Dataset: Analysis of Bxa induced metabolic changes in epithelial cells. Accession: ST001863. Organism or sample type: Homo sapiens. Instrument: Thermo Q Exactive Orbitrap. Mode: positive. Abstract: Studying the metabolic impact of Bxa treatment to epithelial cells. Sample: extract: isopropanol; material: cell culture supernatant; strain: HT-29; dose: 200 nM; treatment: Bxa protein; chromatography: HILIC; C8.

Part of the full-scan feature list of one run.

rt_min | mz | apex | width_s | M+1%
6.15 | 432.281 | 6.2e4 | 6 | 16
6.15 | 455.189 | 5.1e4 | 3 | 16
6.15 | 203.139 | 3.6e4 | 5 | -
6.16 | 388.182 | 8.4e4 | 12 | 17
6.16 | 126.066 | 6.5e4 | 3 | -
6.16 | 258.109 | 1.2e5 | 3 | 10
6.16 | 265.112 | 2.5e4 | 4 | -
6.17 | 332.316 | 6.2e4 | 5 | -
6.17 | 708.226 | 5.0e4 | 21 | -
6.17 | 196.097 | 2.2e4 | 5 | -
6.17 | 427.076 | 2.1e4 | 13 | -
6.18 | 365.116 | 4.5e4 | 5 | -
6.18 | 349.132 | 3.0e4 | 18 | -
6.18 | 365.119 | 7.8e4 | 9 | -
6.18 | 368.113 | 3.4e4 | 16 | -
6.19 | 381.080 | 2.0e5 | 14 | -
6.19 | 121.966 | 1.4e5 | 3 | -
6.19 | 159.092 | 9.2e4 | 4 | 11
6.20 | 195.036 | 3.0e4 | 20 | -
6.21 | 318.149 | 3.5e4 | 3 | 22
6.22 | 512.103 | 4.4e4 | 4 | -
6.22 | 123.964 | 9.8e4 | 7 | -
6.22 | 163.133 | 8.8e4 | 20 | -
6.22 | 150.058 | 2.7e4 | 4 | -
6.23 | 147.984 | 2.6e4 | 6 | -
6.23 | 303.884 | 7.7e4 | 2 | -
6.23 | 369.384 | 5.7e4 | 3 | 29
6.23 | 327.207 | 4.2e4 | 4 | 27
6.23 | 471.796 | 2.6e4 | 2 | -
6.24 | 659.482 | 3.6e4 | 4 | 77
6.24 | 353.937 | 1.5e5 | 6 | 5
6.24 | 353.104 | 3.0e4 | 5 | -
6.24 | 357.968 | 2.0e4 | 7 | -
6.25 | 103.956 | 4.6e4 | 6 | -
6.25 | 187.999 | 2.4e4 | 5 | -
6.25 | 398.994 | 2.3e4 | 6 | -
6.25 | 296.186 | 2.1e4 | 13 | -
6.26 | 242.114 | 2.4e4 | 3 | -
6.26 | 331.109 | 1.2e5 | 10 | 15
6.26 | 717.215 | 6.2e4 | 11 | 29
6.27 | 126.066 | 8.4e4 | 3 | -
6.27 | 355.935 | 6.9e4 | 6 | -
6.27 | 249.135 | 4.1e4 | 3 | 11
6.27 | 382.083 | 2.3e4 | 15 | -
6.27 | 606.212 | 2.0e4 | 2 | -
6.27 | 265.082 | 6.1e4 | 4 | 11
6.27 | 264.096 | 2.2e4 | 3 | -
6.28 | 130.159 | 8.6e4 | 14 | -
6.28 | 765.181 | 4.0e4 | 14 | -
6.29 | 353.130 | 2.2e4 | 14 | -
6.30 | 221.092 | 1.3e5 | 4 | 12
6.30 | 204.066 | 3.4e4 | 4 | -
6.30 | 353.105 | 2.6e4 | 7 | -
6.30 | 91.276 | 2.1e4 | 15 | -
6.30 | 259.202 | 4.8e4 | 3 | 15
6.31 | 303.884 | 1.8e5 | 1 | -
6.31 | 275.009 | 1.2e5 | 3 | -
6.31 | 494.812 | 1.1e5 | 1 | 10
6.31 | 141.959 | 7.9e4 | 2 | -
6.31 | 396.035 | 7.2e4 | 1 | -
6.31 | 184.986 | 6.8e4 | 1 | -
6.31 | 388.182 | 5.7e4 | 1 | -
6.31 | 233.982 | 5.4e4 | 1 | -
6.31 | 112.050 | 4.8e4 | 4 | -
6.31 | 158.961 | 4.7e4 | 3 | -
6.31 | 275.993 | 4.2e4 | 1 | -
6.31 | 471.796 | 4.2e4 | 1 | -
6.31 | 447.055 | 4.0e4 | 16 | -
6.31 | 182.985 | 3.3e4 | 2 | -
6.31 | 279.988 | 3.1e4 | 3 | -
6.31 | 186.956 | 2.9e4 | 1 | -
6.31 | 143.959 | 2.6e4 | 1 | -
6.31 | 445.049 | 2.6e4 | 1 | -
6.31 | 159.969 | 2.4e4 | 2 | -
6.31 | 299.890 | 2.4e4 | 2 | -
6.31 | 140.962 | 2.3e4 | 1 | -
6.31 | 186.981 | 2.1e4 | 10 | -
6.31 | 161.970 | 2.0e4 | 3 | -
6.31 | 203.053 | 1.8e5 | 2 | 6
6.31 | 365.094 | 7.1e4 | 13 | -
6.31 | 330.166 | 3.5e4 | 6 | -
6.31 | 645.466 | 2.2e4 | 4 | 49
6.32 | 365.095 | 7.3e4 | 3 | -
6.32 | 205.068 | 7.2e4 | 7 | -
6.32 | 353.104 | 2.5e4 | 8 | -
6.32 | 438.298 | 2.1e4 | 2 | -
6.32 | 134.032 | 2.1e4 | 3 | -
6.33 | 265.130 | 1.9e5 | 4 | 10
6.33 | 365.119 | 5.8e4 | 5 | -
6.33 | 289.101 | 2.0e4 | 3 | -
6.33 | 444.223 | 2.0e4 | 4 | -
6.34 | 198.149 | 2.6e4 | 16 | -
6.35 | 681.495 | 3.5e4 | 4 | 89
6.35 | 355.202 | 2.8e4 | 4 | 31
6.35 | 245.075 | 2.6e4 | 4 | -
6.36 | 425.061 | 2.3e4 | 16 | -
6.37 | 284.165 | 4.7e4 | 3 | 19
6.38 | 482.325 | 2.1e4 | 3 | -
6.38 | 372.202 | 1.9e5 | 4 | 18
6.38 | 154.086 | 3.0e4 | 7 | -
6.39 | 177.102 | 1.1e5 | 4 | 9
6.39 | 423.064 | 7.6e4 | 18 | -
6.39 | 433.093 | 5.3e4 | 21 | -
6.39 | 281.096 | 3.7e4 | 15 | -
6.39 | 188.165 | 2.5e4 | 4 | -
6.40 | 476.307 | 9.0e4 | 5 | 25
6.40 | 739.197 | 2.6e4 | 18 | -
6.40 | 124.087 | 1.7e5 | 11 | -
6.41 | 667.479 | 2.3e4 | 4 | 89
6.42 | 130.086 | 3.0e4 | 19 | -
6.43 | 138.091 | 3.7e4 | 7 | -
6.43 | 223.988 | 2.4e4 | 18 | -
6.43 | 228.069 | 2.3e4 | 19 | -
6.43 | 214.144 | 2.0e4 | 19 | -
6.44 | 239.149 | 2.0e4 | 25 | -
6.45 | 236.939 | 1.5e5 | 10 | -
6.45 | 703.508 | 3.7e4 | 5 | 81
6.45 | 139.988 | 3.2e4 | 4 | -
6.45 | 254.949 | 2.8e4 | 10 | -
6.45 | 208.944 | 2.4e4 | 5 | -
6.45 | 83.060 | 3.7e4 | 17 | -
6.45 | 444.223 | 2.0e4 | 5 | -
6.46 | 385.379 | 5.9e4 | 3 | 24
6.46 | 250.178 | 3.9e4 | 21 | -
6.46 | 250.988 | 4.6e4 | 16 | -
6.46 | 500.839 | 2.9e4 | 15 | 34
6.47 | 158.027 | 9.2e4 | 17 | -
6.47 | 199.108 | 3.1e4 | 20 | -
6.47 | 125.986 | 2.4e4 | 21 | -
6.48 | 523.855 | 3.5e4 | 14 | 37
6.49 | 74.096 | 1.2e5 | 14 | -
6.49 | 296.046 | 1.2e5 | 12 | -
6.49 | 163.133 | 1.1e5 | 22 | -
6.49 | 118.086 | 5.6e4 | 27 | -
6.49 | 165.113 | 5.6e4 | 17 | -
6.49 | 397.081 | 4.6e4 | 15 | -
6.49 | 504.296 | 3.3e4 | 3 | 28
6.50 | 101.071 | 5.3e4 | 11 | -
6.50 | 438.379 | 3.3e4 | 22 | -
6.50 | 128.107 | 3.0e4 | 17 | -
6.50 | 172.133 | 4.9e4 | 15 | -
6.50 | 335.106 | 3.2e4 | 13 | -
6.51 | 132.102 | 6.0e4 | 23 | -
6.51 | 482.406 | 3.7e4 | 24 | -
6.51 | 156.138 | 3.2e4 | 7 | -
6.51 | 229.155 | 2.4e4 | 16 | -
6.51 | 197.173 | 2.9e4 | 27 | -
6.51 | 570.458 | 2.7e4 | 18 | -
6.52 | 526.432 | 3.2e4 | 25 | -
6.52 | 286.176 | 2.3e4 | 7 | -
6.53 | 348.138 | 1.2e5 | 3 | 14
6.53 | 171.084 | 1.0e5 | 2 | -
6.53 | 171.149 | 7.5e4 | 12 | 11
6.53 | 157.097 | 4.6e4 | 13 | -
6.53 | 313.882 | 2.8e4 | 11 | -
6.53 | 689.492 | 2.1e4 | 4 | 74
6.53 | 725.521 | 2.9e4 | 4 | 84
6.53 | 146.081 | 2.7e4 | 27 | -
6.53 | 100.112 | 2.6e4 | 12 | -
6.54 | 146.980 | 9.1e4 | 2 | -
6.56 | 152.071 | 1.8e5 | 3 | -
6.57 | 115.063 | 6.9e4 | 1 | -
6.58 | 790.575 | 1.1e5 | 3 | 51
6.58 | 116.070 | 4.5e4 | 7 | -
6.58 | 92.733 | 2.6e4 | 3 | -
6.59 | 115.063 | 1.8e5 | 2 | 5
6.59 | 188.071 | 1.1e5 | 1 | -
6.59 | 792.590 | 7.6e4 | 5 | 57
6.59 | 289.047 | 1.6e5 | 4 | -
6.59 | 291.045 | 6.7e4 | 5 | -
6.61 | 171.085 | 1.4e5 | 2 | -
6.61 | 228.122 | 7.6e4 | 4 | 11
6.61 | 766.575 | 5.2e4 | 3 | 61
6.61 | 90.067 | 2.0e4 | 3 | -
6.61 | 90.066 | 2.4e4 | 4 | -
6.61 | 297.102 | 2.1e4 | 4 | -
6.62 | 520.333 | 3.5e4 | 5 | 25
6.63 | 122.096 | 1.2e5 | 2 | -
6.63 | 796.584 | 4.7e4 | 7 | 53
6.64 | 132.081 | 5.7e4 | 3 | 8
6.65 | 478.165 | 4.3e4 | 4 | 20
6.65 | 547.214 | 3.6e4 | 4 | -
6.65 | 145.076 | 2.5e4 | 4 | -
6.65 | 701.205 | 2.1e4 | 3 | 40
6.65 | 409.187 | 1.1e5 | 3 | 22
6.65 | 118.065 | 8.8e4 | 2 | 8
6.65 | 206.094 | 5.6e4 | 3 | 12
6.65 | 431.169 | 3.9e4 | 2 | 33
6.65 | 243.053 | 3.5e4 | 2 | -
6.65 | 796.621 | 2.9e4 | 5 | -
6.65 | 89.843 | 2.0e4 | 3 | -
6.66 | 146.060 | 2.1e5 | 3 | 8
6.66 | 159.092 | 2.0e5 | 3 | 10
6.66 | 157.076 | 7.6e4 | 4 | 10
6.66 | 768.590 | 7.0e4 | 3 | 47
6.66 | 144.081 | 7.0e4 | 3 | 10
6.66 | 591.178 | 4.8e4 | 5 | 24
6.66 | 170.060 | 3.9e4 | 3 | -
6.66 | 475.133 | 3.6e4 | 4 | 28
6.66 | 130.065 | 3.2e4 | 5 | -
